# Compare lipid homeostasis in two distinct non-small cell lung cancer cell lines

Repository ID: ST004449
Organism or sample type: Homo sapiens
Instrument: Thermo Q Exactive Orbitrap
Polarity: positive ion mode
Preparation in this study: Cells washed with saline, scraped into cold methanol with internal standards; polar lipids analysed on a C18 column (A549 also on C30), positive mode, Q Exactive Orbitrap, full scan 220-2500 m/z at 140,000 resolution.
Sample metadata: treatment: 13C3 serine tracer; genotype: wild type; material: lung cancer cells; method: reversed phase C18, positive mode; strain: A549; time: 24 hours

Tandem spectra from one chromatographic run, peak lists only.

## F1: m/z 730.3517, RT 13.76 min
(60.0557, 77);(99.9911, 39);(101.9771, 42);(148.8930, 41);(216.8216, 39);(339.2898, 100);(384.3245, 49);(493.3080, 45)

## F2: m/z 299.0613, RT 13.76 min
(66.0411, 5);(73.0467, 12);(89.9065, 6);(91.0570, 15);(94.1099, 6);(109.1015, 6);(135.0025, 9);(195.0033, 7);(267.0151, 7);(268.9976, 19);(281.0541, 6);(283.0479, 56);(285.0275, 100);(299.0618, 35)

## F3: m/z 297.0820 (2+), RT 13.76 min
(73.0466, 2);(91.0572, 3);(225.0423, 2);(266.9987, 3);(281.0500, 10);(283.0298, 19);(299.0610, 100)

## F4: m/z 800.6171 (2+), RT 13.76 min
(57.0700, 15);(67.0542, 14);(69.0698, 19);(71.0853, 6);(79.0539, 5);(81.0698, 26);(83.0853, 29);(85.1009, 7);(88.9720, 5);(90.2981, 4);(93.0693, 7);(95.0854, 33);(97.1011, 22);(102.9572, 5);(107.0858, 5);(109.1009, 14);(111.1161, 6);(121.1011, 13);(123.1168, 9);(135.1164, 14);(137.3313, 5);(162.1395, 5);(184.0732, 82);(213.6149, 4);(218.1108, 6);(223.6385, 4);(266.2744, 19);(280.2637, 5);(355.1757, 5);(505.7056, 5);(630.9349, 6);(653.6725, 6);(659.5961, 100)

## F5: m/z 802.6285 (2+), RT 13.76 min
(86.0963, 8);(124.9996, 4);(184.0731, 100);(185.0766, 11);(659.5973, 2)

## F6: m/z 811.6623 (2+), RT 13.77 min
(66.0935, 4);(67.0544, 6);(69.1440, 5);(79.3889, 5);(81.0693, 6);(83.0851, 6);(86.0961, 37);(107.5510, 5);(120.3076, 5);(121.1015, 5);(121.7822, 5);(127.6149, 5);(129.7257, 5);(146.9817, 65);(172.9605, 6);(177.1487, 5);(184.0731, 23);(242.0884, 6);(252.2679, 18);(253.2713, 8);(264.2680, 94);(265.2716, 100);(282.2776, 8);(283.2810, 12);(483.6252, 5);(484.3118, 6);(491.4630, 6);(544.6727, 6);(628.5991, 68);(631.6183, 11);(752.5897, 40)

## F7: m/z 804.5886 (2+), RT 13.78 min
(86.0962, 8);(120.9657, 4);(124.9996, 4);(164.0078, 3);(184.0729, 100);(185.0766, 13)

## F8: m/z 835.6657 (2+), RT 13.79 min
(62.2017, 4);(74.2057, 4);(83.2565, 4);(86.0964, 19);(97.2478, 4);(111.3825, 4);(121.7981, 4);(146.9817, 12);(184.0730, 100);(185.0772, 19);(186.0772, 9);(193.1263, 4);(205.8810, 4);(305.9250, 4);(463.4718, 4);(492.1423, 5);(652.5970, 39);(776.5864, 12);(835.6661, 5)

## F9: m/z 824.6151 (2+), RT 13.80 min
(67.0541, 11);(67.3448, 4);(68.4165, 4);(69.0696, 6);(69.9238, 4);(71.0854, 15);(81.0696, 14);(83.0851, 7);(85.1011, 16);(86.0963, 47);(89.5398, 4);(91.0541, 10);(93.0700, 5);(95.0856, 13);(96.1343, 4);(97.1011, 5);(105.0703, 6);(109.1008, 7);(119.0852, 9);(120.9660, 7);(123.1164, 6);(124.2185, 5);(135.1166, 6);(146.9815, 43);(166.0154, 5);(168.6145, 5);(184.0736, 78);(264.2684, 13);(375.3583, 5);(397.3654, 50);(505.4201, 6);(551.5004, 10);(640.5959, 11);(641.6020, 100);(683.5969, 35);(765.5931, 34)

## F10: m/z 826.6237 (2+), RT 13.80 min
(58.9118, 7);(67.0541, 17);(69.0698, 15);(71.0853, 28);(77.5335, 8);(81.0698, 33);(83.0853, 17);(85.1010, 17);(86.0962, 37);(91.0542, 16);(93.0699, 13);(95.0854, 37);(97.1008, 9);(105.0695, 11);(109.1012, 14);(119.0853, 17);(124.9135, 8);(124.9374, 11);(133.1014, 17);(144.8618, 8);(146.9812, 42);(167.9795, 26);(184.0733, 100);(214.8971, 10);(215.5183, 11);(224.9581, 9);(266.2752, 22);(299.8373, 11);(397.3670, 44);(604.0626, 10);(642.6045, 21);(643.6104, 83);(683.5932, 32);(685.6077, 22);(740.1707, 11);(767.5917, 32)

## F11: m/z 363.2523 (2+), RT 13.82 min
(57.0700, 89);(104.9925, 4);(149.0231, 100);(167.0327, 3)

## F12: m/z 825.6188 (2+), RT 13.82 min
(60.9114, 4);(67.0542, 4);(81.0696, 8);(83.0851, 4);(86.0961, 38);(91.0541, 5);(95.0853, 5);(95.7683, 4);(99.8615, 4);(105.8726, 5);(121.1011, 6);(146.9814, 34);(178.2407, 5);(178.3384, 5);(184.0729, 34);(299.9156, 5);(397.3658, 8);(398.3682, 8);(459.2318, 4);(641.5991, 7);(642.5015, 7);(642.6055, 100);(684.6003, 9);(766.5942, 35)
